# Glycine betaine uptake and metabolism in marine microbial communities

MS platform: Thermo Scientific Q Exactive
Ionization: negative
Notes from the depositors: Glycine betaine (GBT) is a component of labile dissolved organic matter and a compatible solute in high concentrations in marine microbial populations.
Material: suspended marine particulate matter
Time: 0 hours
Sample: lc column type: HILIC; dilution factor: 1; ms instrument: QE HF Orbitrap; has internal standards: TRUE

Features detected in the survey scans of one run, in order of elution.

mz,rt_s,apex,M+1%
256.947,788,1.7e5,-
113.035,788,1.6e5,-
135.944,788,1.2e5,-
82.029,788,7.2e5,-
136.051,789,7.6e5,-
92.024,789,7.5e5,-
68.013,789,7.3e5,-
150.066,789,6.6e5,-
122.035,789,5.9e5,-
82.040,789,5.0e5,-
81.045,789,5.0e5,-
86.024,789,4.7e5,-
186.078,789,4.6e5,-
111.055,789,4.1e5,-
138.066,789,4.0e5,-
99.019,789,3.9e5,-
124.051,789,3.6e5,-
149.046,789,3.0e5,-
125.035,789,2.5e5,-
121.040,789,2.3e5,-
160.051,789,2.2e5,-
173.083,789,2.1e5,-
93.008,789,2.1e5,-
134.071,789,1.9e5,-
100.039,789,1.7e5,-
96.008,789,1.6e5,-
88.003,789,1.5e5,-
246.930,791,2.7e5,-
248.922,791,1.5e5,-
238.949,792,2.7e5,-
339.905,794,2.2e5,-
100.039,795,1.4e5,-
141.001,795,1.1e5,-
222.915,796,2.0e5,-
60.975,796,2.0e5,-
112.998,796,1.8e5,-
112.985,796,1.5e5,-
148.961,798,3.2e5,-
137.035,798,1.5e5,-
245.914,799,1.4e5,-
152.046,799,9.9e4,-
180.957,800,3.7e5,-
72.008,800,2.0e5,-
214.933,800,1.9e5,-
205.159,801,2.0e5,-
138.019,801,1.9e5,-
60.979,804,2.3e5,-
101.023,804,1.8e5,-
80.011,805,2.1e5,-
114.935,805,1.8e5,-
61.010,806,1.5e5,-
112.998,806,1.3e5,-
257.922,806,1.1e5,-
118.040,807,7.5e5,-
76.969,807,1.3e5,-
171.991,809,4.0e5,-
88.003,809,1.6e5,-
175.062,810,3.5e5,-
133.984,810,1.8e5,-
92.024,810,7.8e5,-
136.051,810,7.4e5,-
120.056,810,7.2e5,-
122.035,810,6.9e5,-
171.067,810,6.3e5,-
130.040,810,6.3e5,-
121.051,810,6.2e5,-
157.051,810,6.2e5,-
134.035,810,6.1e5,-
105.045,810,6.0e5,-
133.051,810,5.9e5,-
150.066,810,5.6e5,-
116.927,810,5.4e5,-
159.067,810,5.2e5,-
123.055,810,5.0e5,-
162.067,810,4.3e5,-
95.024,810,4.1e5,-
107.024,810,3.7e5,-
97.040,810,3.2e5,-
144.056,810,2.9e5,-
161.046,810,2.1e5,-
121.040,810,2.1e5,-
216.089,810,2.0e5,-
123.901,811,2.1e5,-
228.018,811,2.0e5,-
265.910,812,1.7e5,-
60.870,813,6.6e5,-
198.956,813,2.0e5,-
60.957,815,3.6e5,-
274.910,815,2.1e5,-
121.051,816,4.4e5,-
188.954,816,1.9e5,-
101.023,818,1.4e5,-
60.980,819,4.6e5,-
112.998,820,1.5e5,-
61.004,821,2.7e5,-
210.059,821,1.2e5,-
85.028,821,1.1e5,-
61.027,822,3.2e5,-
100.984,822,3.1e5,-
61.036,824,3.1e5,-
92.024,825,6.2e5,-
134.035,825,6.1e5,-
163.062,825,5.8e5,-
131.035,825,5.4e5,-
157.051,825,4.1e5,-
110.035,825,3.2e5,-
96.008,825,1.9e5,-
112.985,825,1.5e5,-
60.973,826,2.0e5,-
367.036,827,2.5e5,-
176.932,827,2.1e5,-
80.011,827,1.5e5,-
129.091,828,1.3e5,-
98.955,829,6.4e5,-
61.005,829,3.3e5,-
60.978,829,2.7e5,-
61.998,830,1.9e5,-
103.998,831,5.6e5,-
142.972,831,3.2e5,-
147.067,831,2.1e5,-
146.071,831,1.4e5,-
68.013,833,6.3e5,-
66.009,833,5.0e5,-
108.019,833,2.2e5,-
138.019,833,1.7e5,-
228.014,835,3.6e5,-
138.937,835,2.3e5,-
97.010,836,4.9e5,-
84.008,836,3.4e5,-
100.954,837,2.8e5,-
96.870,838,4.3e5,-
198.927,838,3.5e5,-
81.952,838,3.2e5,-
228.018,839,3.7e5,-
412.832,839,3.4e5,-
174.937,839,3.3e5,-
314.877,840,6.6e5,-
157.051,840,6.1e5,-
218.894,840,3.5e5,-
171.067,840,3.2e5,-
134.035,840,2.8e5,-
332.838,840,2.3e5,-
232.874,840,5.1e5,-
95.951,840,3.7e5,-
213.073,840,2.5e5,-
198.919,842,3.8e5,-
100.959,842,3.4e5,-
97.029,842,3.2e5,-
505.856,842,3.0e5,-
96.934,842,2.8e5,-
390.863,842,3.3e5,-
88.003,842,3.0e5,-
136.051,842,2.7e5,-
314.144,842,2.1e5,-
218.905,843,3.6e5,-
97.008,844,7.3e5,-
339.904,844,2.8e5,-
96.889,844,2.4e5,-
84.008,845,3.0e5,-
114.935,845,2.2e5,-
171.138,845,2.1e5,-
61.027,846,3.9e5,-
152.917,847,7.7e5,-
217.897,847,2.9e5,-
214.081,847,1.8e5,-
228.015,848,3.3e5,-
60.957,849,3.2e5,-
68.013,850,7.2e5,-
96.714,850,5.2e5,-
82.040,850,4.5e5,-
61.005,850,2.2e5,-
121.028,851,2.7e5,-
97.040,851,1.9e5,-
196.885,852,2.7e5,-
150.066,853,3.9e5,-
434.814,853,2.2e5,-
115.039,853,1.9e5,-
123.055,854,3.8e5,-
60.870,855,7.5e5,-
138.937,855,2.5e5,-
96.008,855,1.4e5,-
60.978,856,1.6e5,-
214.081,857,1.4e5,-
148.051,858,5.6e5,-
122.035,858,5.0e5,-
157.051,858,4.9e5,-
134.035,858,4.0e5,-
133.051,858,3.8e5,-
121.040,858,2.1e5,-
101.035,859,1.3e5,-
66.009,860,4.2e5,-
138.066,860,2.6e5,-
165.019,860,1.5e5,-
61.004,862,2.2e5,-
123.901,863,2.1e5,-
194.930,863,1.1e5,-
176.932,864,2.3e5,-
166.054,864,1.5e5,-
129.091,864,1.8e5,-
128.034,864,9.2e4,-
61.998,865,2.1e5,-
73.028,866,2.6e5,-
128.967,866,1.4e5,-
60.870,867,7.8e5,-
80.916,867,1.4e5,-
129.055,869,1.2e5,-
87.019,870,1.6e5,-
112.998,870,1.4e5,-
65.997,873,2.2e5,-
249.970,873,1.7e5,-
125.035,873,1.4e5,-
171.067,874,4.7e5,-
96.008,874,1.5e5,-
111.019,874,1.4e5,-
60.974,875,2.1e5,-
98.966,875,1.8e5,-
80.011,875,1.7e5,-
101.034,875,1.2e5,-
172.062,876,1.6e5,-
108.019,876,1.6e5,-
136.051,877,6.0e5,-
148.051,877,5.0e5,-
163.062,877,4.9e5,-
134.035,877,4.1e5,-
150.066,877,4.0e5,-
159.067,877,4.0e5,-
198.078,877,2.0e5,-
216.089,877,1.7e5,-
90.009,877,1.7e5,-
190.073,877,1.4e5,-
137.035,877,1.4e5,-
119.024,877,1.3e5,-
121.051,878,4.7e5,-
173.046,878,1.5e5,-
175.024,878,1.1e5,-
226.054,879,3.9e5,-
61.017,880,7.0e5,-
100.984,881,3.3e5,-
165.019,881,1.5e5,-
173.082,881,1.3e5,-
82.029,882,4.4e5,-
114.019,882,2.5e5,-
93.008,882,1.5e5,-
85.028,882,1.1e5,-
240.871,882,1.1e5,-
60.957,883,3.5e5,-
60.979,884,2.5e5,-
210.059,884,1.8e5,-
112.985,884,1.2e5,-
96.969,885,3.8e5,-
61.027,885,3.4e5,-
101.023,885,1.5e5,-
105.935,885,1.5e5,-
60.967,886,3.5e5,-
114.935,886,2.2e5,-
129.091,886,1.5e5,-
198.956,886,1.1e5,-
118.040,888,5.1e5,-
122.035,888,4.1e5,-
172.062,888,2.1e5,-
149.046,888,2.0e5,-
97.040,888,1.9e5,-
202.073,888,1.7e5,-
60.957,889,3.2e5,-
101.060,889,2.6e5,-
60.974,889,1.7e5,-
188.954,891,1.6e5,-
141.000,891,9.3e4,-
60.958,892,2.5e5,-
157.012,895,1.3e5,-
172.976,896,3.4e5,-
180.957,896,3.2e5,-
63.999,897,1.6e5,-
249.970,897,1.3e5,-
228.012,898,2.4e5,-
140.965,899,3.9e5,-
61.027,899,3.1e5,-
60.870,900,7.1e5,-
118.040,900,6.2e5,-
122.035,900,4.3e5,-
187.062,900,1.7e5,-
171.067,901,4.5e5,-
134.035,901,3.6e5,-
177.078,901,1.4e5,-
132.983,902,6.2e5,-
82.029,902,4.9e5,-
138.019,902,2.1e5,-
125.035,902,1.7e5,-
72.008,902,1.6e5,-
257.921,902,1.1e5,-
80.011,903,1.7e5,-
103.998,903,1.6e5,-
256.947,903,1.5e5,-
190.073,903,1.4e5,-
111.019,903,1.3e5,-
60.957,904,3.2e5,-
97.040,904,1.8e5,-
188.954,904,1.8e5,-
222.915,904,1.2e5,-
60.870,905,6.0e5,-
272.925,905,1.6e5,-
117.018,905,1.6e5,-
128.034,905,1.5e5,-
133.059,905,1.2e5,-
100.039,906,2.0e5,-
136.939,906,1.3e5,-
248.923,906,1.0e5,-
60.974,907,2.2e5,-
214.933,907,1.7e5,-
280.906,907,1.6e5,-
112.998,907,1.5e5,-
198.956,907,1.4e5,-
118.941,907,1.1e5,-
60.870,908,7.6e5,-
101.034,908,1.3e5,-
339.904,908,1.0e5,-
61.027,909,3.1e5,-
105.935,909,1.0e5,-
173.083,910,1.7e5,-
61.002,912,6.7e5,-
152.046,912,1.2e5,-
191.975,913,1.3e5,-
161.083,915,1.3e5,-
98.966,915,1.3e5,-
130.040,916,7.5e5,-
163.062,916,7.4e5,-
121.051,916,7.1e5,-
105.045,916,7.0e5,-
92.024,916,6.1e5,-
134.035,916,5.8e5,-
122.035,916,5.6e5,-
90.009,916,5.6e5,-
133.051,916,5.5e5,-
189.078,916,4.9e5,-
159.067,916,4.9e5,-
186.078,916,4.7e5,-
175.062,916,4.5e5,-
147.067,916,4.5e5,-
144.056,916,4.3e5,-
187.062,916,4.3e5,-
162.067,916,3.9e5,-
150.066,916,3.8e5,-
146.072,916,3.5e5,-
198.078,916,3.0e5,-
93.008,916,2.9e5,-
177.078,916,2.9e5,-
173.046,916,2.8e5,-
119.024,916,2.6e5,-
121.040,916,2.3e5,-
190.073,916,2.3e5,-
116.024,916,2.3e5,-
202.073,916,2.2e5,-
183.067,916,1.8e5,-
216.089,916,1.5e5,-
165.019,916,1.2e5,-
134.071,916,1.1e5,-
102.055,916,8.9e4,-
107.024,917,3.6e5,-
124.051,917,2.9e5,-
149.046,917,2.3e5,-
61.998,917,2.0e5,-
125.035,917,1.8e5,-
68.013,918,6.5e5,-
139.050,918,1.2e5,-
268.919,918,7.4e4,-
61.006,919,1.6e5,-
63.999,920,1.8e5,-
256.947,921,1.9e5,-
213.073,921,1.6e5,-
121.051,922,5.8e5,-
304.921,922,1.1e5,-
60.870,923,7.8e5,-
134.035,923,4.2e5,-
92.049,923,1.8e5,-
339.905,923,1.7e5,-
222.915,923,1.1e5,-
238.949,924,2.5e5,-
171.138,924,1.8e5,-
82.040,926,4.9e5,-
94.992,927,1.1e5,-
202.073,927,1.0e5,-
61.027,928,2.7e5,-
228.010,928,2.0e5,-
60.980,929,2.3e5,-
280.906,929,1.6e5,-
87.019,929,1.5e5,-
244.926,929,9.6e4,-
61.036,930,2.4e5,-
228.014,930,2.0e5,-
216.089,930,1.8e5,-
114.935,930,1.7e5,-
114.934,930,1.7e5,-
117.928,932,3.1e5,-
194.905,932,2.2e5,-
165.019,932,1.4e5,-
256.911,932,1.3e5,-
158.993,932,1.0e5,-
174.974,932,9.7e4,-
99.925,933,1.8e5,-
129.091,933,1.2e5,-
